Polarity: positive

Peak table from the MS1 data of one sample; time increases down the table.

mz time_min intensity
115.966 0.06 1.0e1
262.857 0.07 9.1e0
117.936 0.09 3.4e1
112.960 0.10 1.5e1
118.944 0.11 1.5e1
182.980 0.14 1.5e1
142.961 0.15 1.4e1
115.966 0.16 1.1e1
112.955 0.16 9.8e0
143.960 0.18 2.8e1
145.966 0.19 9.1e0
112.959 0.21 1.3e1
118.941 0.21 9.5e0
111.028 0.23 1.1e1
145.934 0.24 3.8e1
258.890 0.26 1.4e1
156.968 0.28 1.1e1
135.950 0.30 1.8e1
142.962 0.31 1.6e1
241.885 0.32 1.6e1
128.953 0.34 4.6e1
195.917 0.36 1.2e1
111.030 0.36 1.1e1
102.096 0.36 1.0e1
114.969 0.39 1.0e1
135.947 0.41 1.3e1
107.953 0.43 1.1e1
145.932 0.45 3.3e1
241.883 0.46 1.4e1
139.030 0.46 1.3e1
112.961 0.51 1.6e1
186.960 0.55 3.4e1
118.945 0.56 1.6e1
159.963 0.57 1.0e1
112.956 0.57 1.3e1
145.931 0.58 3.4e1
262.862 0.58 1.0e1
139.021 0.60 1.0e1
117.937 0.61 2.7e1
135.949 0.61 1.7e1
114.969 0.61 1.2e1
143.961 0.63 3.0e1
142.967 0.63 1.8e1
118.946 0.65 1.9e1
186.963 0.66 2.5e1
146.165 0.68 3.2e1
241.999 0.69 2.1e1
296.945 0.70 4.8e1
263.941 0.70 3.4e1
115.991 0.70 2.6e1
497.908 0.70 2.2e1
901.783 0.70 1.2e1
101.027 0.70 9.6e0
441.873 0.71 4.3e1
105.004 0.71 4.0e1
498.904 0.71 3.5e1
443.876 0.71 3.5e1
528.881 0.71 3.2e1
529.869 0.71 3.1e1
133.001 0.71 3.0e1
645.846 0.71 2.9e1
308.895 0.71 1.4e1
752.865 0.71 1.1e1
300.901 0.72 4.8e1
215.916 0.72 4.6e1
526.898 0.72 4.4e1
301.899 0.72 4.2e1
244.873 0.72 3.4e1
702.800 0.72 3.0e1
557.854 0.72 2.9e1
149.954 0.72 2.4e1
224.906 0.72 1.9e1
583.894 0.72 1.7e1
105.964 0.72 1.3e1
513.809 0.72 1.3e1
704.777 0.72 1.2e1
102.022 0.72 1.0e1
678.831 0.73 1.3e1
117.949 0.74 3.5e1
678.704 0.77 5.1e1
999.517 0.79 5.2e1
1375.339 0.79 4.2e1
1073.487 0.79 4.6e1
1283.407 0.79 4.3e1
992.529 0.80 4.8e1
118.088 0.86 4.4e1
521.913 0.86 2.2e1
247.061 0.87 3.6e1
285.013 0.87 3.2e1
249.038 0.88 5.1e1
203.051 0.88 3.5e1
175.122 0.91 2.0e1
1578.991 0.94 4.8e1
1049.329 0.94 4.3e1
524.196 0.94 4.1e1
1225.874 0.94 2.8e1
1389.407 0.95 4.5e1
204.089 0.95 3.8e1
217.132 0.96 5.0e1
1054.310 0.96 4.8e1
136.062 0.96 4.5e1
306.132 0.96 4.4e1
926.793 0.96 3.5e1
867.774 0.96 2.9e1
367.109 0.96 2.6e1
1739.053 0.96 2.4e1
901.210 0.96 2.4e1
305.137 0.96 2.2e1
514.126 0.96 5.1e1
448.165 0.96 5.0e1
146.091 0.96 3.3e1
708.221 0.96 3.1e1
370.076 0.96 3.1e1
152.059 0.96 3.0e1
360.149 0.96 2.9e1
294.003 0.96 2.8e1
664.126 0.96 2.0e1
133.061 0.97 3.2e1
839.137 0.97 3.1e1
1178.235 0.97 2.5e1
494.012 0.98 3.9e1
805.178 0.98 3.1e1
1139.254 0.98 3.0e1
860.114 0.98 2.4e1
530.063 0.98 1.8e1
139.042 0.98 1.2e1
1201.237 0.99 4.4e1
247.045 0.99 4.4e1
799.124 0.99 2.4e1
531.065 1.00 4.7e1
533.071 1.01 2.5e1
210.946 1.01 1.9e1
591.981 1.01 1.5e1
890.042 1.02 1.5e1
177.958 1.03 1.3e1
133.060 1.04 2.0e1
138.058 1.04 1.8e1
326.964 1.06 1.0e1
113.966 1.07 1.8e1
264.022 1.08 1.8e1
189.040 1.08 1.2e1
277.031 1.09 4.4e1
157.014 1.10 3.7e1
393.995 1.10 2.3e1
115.039 1.10 1.4e1
322.971 1.11 3.2e1
324.012 1.11 2.4e1
205.950 1.12 2.8e1
397.035 1.12 2.0e1
321.966 1.13 3.7e1
229.974 1.13 2.2e1
152.056 1.13 1.0e1
139.037 1.14 2.4e1
138.058 1.14 1.8e1
175.124 1.14 1.3e1
495.013 1.16 2.0e1
396.040 1.17 3.4e1
325.045 1.18 3.8e1
102.052 1.18 9.6e0
134.044 1.18 1.2e1
486.032 1.19 1.0e1
130.971 1.20 2.8e1
233.986 1.21 1.0e1
275.997 1.22 4.9e1
219.096 1.23 1.0e1
130.969 1.23 3.1e1
277.999 1.23 1.0e1
152.057 1.28 3.5e1
396.041 1.28 3.0e1
460.201 1.29 3.4e1
543.067 1.29 1.5e1
487.037 1.29 1.4e1
133.059 1.29 9.7e0
306.004 1.30 1.5e1
130.088 1.31 2.1e1
145.974 1.31 1.6e1
101.024 1.31 1.4e1
115.039 1.31 1.3e1
259.963 1.32 1.1e1
247.042 1.33 2.4e1
383.073 1.33 1.8e1
124.043 1.34 1.8e1
143.037 1.34 1.6e1
114.973 1.37 1.0e1
169.016 1.38 4.6e1
147.077 1.38 2.0e1
130.049 1.39 1.9e1
143.033 1.40 1.5e1
303.968 1.40 1.3e1
246.985 1.41 1.4e1
134.041 1.41 1.4e1
129.023 1.41 1.2e1
141.022 1.41 1.0e1
189.044 1.42 1.4e1
148.064 1.43 2.2e1
401.954 1.43 2.2e1
314.971 1.43 1.1e1
104.053 1.44 3.2e1
191.017 1.44 2.1e1
143.963 1.44 1.3e1
